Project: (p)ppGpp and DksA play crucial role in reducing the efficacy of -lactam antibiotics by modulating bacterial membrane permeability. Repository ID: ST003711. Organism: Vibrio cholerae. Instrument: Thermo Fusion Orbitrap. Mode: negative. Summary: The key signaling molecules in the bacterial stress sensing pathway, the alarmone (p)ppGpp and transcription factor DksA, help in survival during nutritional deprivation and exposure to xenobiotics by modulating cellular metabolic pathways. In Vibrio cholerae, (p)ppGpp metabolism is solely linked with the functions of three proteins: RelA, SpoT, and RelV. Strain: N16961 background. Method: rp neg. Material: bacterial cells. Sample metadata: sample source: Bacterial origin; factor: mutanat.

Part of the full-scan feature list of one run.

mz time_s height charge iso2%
384.0422 325 5.3e3 - -
112.0038 325 2.7e3 - -
365.8495 325 2.5e3 - -
191.0197 325 2.5e3 - -
222.9498 327 4.2e3 - -
296.8906 327 4.0e3 - -
150.9986 327 3.6e3 - -
236.9993 327 3.1e3 - -
302.9911 327 3.0e3 - -
111.0086 329 4.1e3 - -
456.8789 329 4.0e3 - -
249.9050 329 3.5e3 - -
440.8893 329 3.3e3 - -
146.9438 329 3.3e3 - -
187.9418 331 1.9e4 - -
181.0506 331 1.6e4 - -
607.1567 331 3.5e3 - -
528.8433 331 3.4e3 - -
330.8994 331 3.4e3 - -
169.0870 331 3.1e3 - -
288.1567 332 1.2e4 - -
748.1952 332 1.1e4 - -
142.9961 332 6.6e3 - -
91.2347 332 6.0e3 - -
169.0506 332 4.0e3 - -
187.8735 332 4.0e3 - -
245.8947 332 3.3e3 - -
558.0547 334 1.3e4 2 -
316.1517 334 8.7e3 - -
328.1880 334 5.4e3 - -
172.8319 334 5.3e3 - -
126.9791 334 4.0e3 - -
155.0348 334 3.9e3 - -
177.0404 334 3.8e3 - -
250.1450 334 3.5e3 - -
158.0458 334 3.1e3 - -
408.8871 334 3.0e3 - -
96.9599 336 3.6e4 - -
196.9443 336 3.6e3 - -
359.0782 338 3.6e4 - -
